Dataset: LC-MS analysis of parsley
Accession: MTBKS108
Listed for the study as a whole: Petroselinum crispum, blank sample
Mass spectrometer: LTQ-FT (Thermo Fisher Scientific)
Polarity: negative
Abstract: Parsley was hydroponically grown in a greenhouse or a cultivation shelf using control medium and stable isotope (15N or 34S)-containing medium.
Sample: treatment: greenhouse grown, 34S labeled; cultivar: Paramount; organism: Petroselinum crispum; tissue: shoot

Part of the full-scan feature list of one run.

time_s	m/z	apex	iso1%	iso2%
2302	1052.2528	3.7e4	63	-
2302	861.3041	3.6e4	47	-
2302	1050.2579	2.5e4	-	-
2302	1097.2583	2.4e4	-	-
2302	613.8963	2.1e4	-	-
2302	819.3313	1.8e4	-	-
2302	879.3876	1.7e4	60	-
2304	325.0931	8.2e4	-	-
2304	1233.3536	6.4e4	66	23
2304	489.1045	5.8e4	25	-
2304	799.3618	3.2e4	38	-
2304	1031.2903	3.0e4	44	-
2304	820.3230	2.8e4	43	-
2304	873.3409	2.5e4	-	-
2304	927.2606	2.4e4	75	-
2304	581.5768	2.3e4	-	-
2304	649.9949	2.0e4	-	-
2306	559.1675	4.9e4	20	-
2306	874.3335	2.9e4	38	-
2306	1421.3525	1.8e4	-	-
2306	872.3383	1.8e4	-	-
2308	335.1353	4.5e4	14	-
2308	853.3724	4.0e4	44	-
2308	725.1937	3.5e4	33	-
2308	1023.4289	2.4e4	41	-
2308	526.1914	2.2e4	-	-
2308	553.2066	2.2e4	-	-
2308	973.3770	2.2e4	-	-
2308	1027.4617	2.1e4	-	-
2308	827.3185	2.1e4	-	-
2308	973.4523	1.9e4	53	-
2308	1155.3040	1.8e4	63	-
2310	363.0924	9.1e4	-	-
2310	1021.2473	8.9e4	47	20
2310	977.3882	7.0e4	51	19
2310	881.3286	5.1e4	50	12
2310	923.3780	4.9e4	51	17
2310	949.4507	4.3e4	41	-
2310	775.3609	3.1e4	-	-
2310	1003.4621	2.8e4	54	-
2310	1027.3884	2.5e4	50	-
2310	1081.4725	1.7e4	48	-
2312	625.1782	8.6e4	23	-
2312	899.3774	6.3e4	44	-
2312	361.0967	5.7e4	17	-
2312	953.4248	3.4e4	38	-
2312	879.3337	3.3e4	38	-
2312	875.4137	3.0e4	38	-
2312	925.4507	2.6e4	30	-
2312	803.3181	2.5e4	41	-
2312	949.3767	2.3e4	60	-
2312	947.4348	2.2e4	53	-
2312	1051.2949	2.0e4	52	-
2314	727.2455	1.1e5	30	-
2314	509.1520	1.0e5	21	-
2314	517.1570	5.9e4	22	-
2314	465.1620	4.5e4	23	-
2314	951.2786	3.3e4	40	14
2314	391.1980	2.3e4	-	-
2314	435.1879	2.3e4	-	-
2316	835.2521	4.7e4	32	-
2316	843.2580	2.4e4	46	-
2316	491.1777	2.3e4	26	-
2318	761.2882	6.0e4	37	-
2318	537.1833	3.1e4	24	-
2318	817.2779	3.0e4	44	-
2318	661.2355	2.5e4	31	-
2318	364.0959	2.1e4	-	-
2318	670.2729	1.9e4	-	-
2318	609.1472	1.8e4	36	72
2318	393.1772	1.8e4	-	-
2320	689.1928	8.7e4	26	-
2320	655.2616	6.3e4	31	-
2320	833.3092	6.2e4	42	-
2320	375.1666	4.9e4	-	-
2320	687.1969	4.5e4	29	-
2320	803.2987	4.3e4	40	21
2320	719.2776	2.6e4	36	-
2320	613.1408	2.0e4	35	-
2320	849.3048	1.9e4	34	-
2322	437.1670	8.2e4	19	-
2322	763.2668	6.0e4	38	13
2322	671.2566	2.8e4	31	-
2322	501.1623	2.7e4	-	-
2322	857.2732	2.6e4	31	-
2322	827.2627	2.0e4	45	-
2322	707.2778	1.9e4	28	-
2325	831.2938	2.5e4	48	-
2325	552.1403	1.8e4	-	-
2325	1089.2631	1.8e4	78	-
2327	383.1929	5.2e4	14	-
2327	769.2198	4.3e4	41	-
2327	645.2045	2.0e4	-	-
2327	1163.3324	1.7e4	-	-
2328	1095.3004	2.8e4	67	-
2328	1189.3834	2.8e4	54	-
2328	1233.3767	2.3e4	53	-
2328	399.1302	2.1e4	-	-
2328	613.2147	1.8e4	36	-
2331	1451.8255	6.3e4	51	-
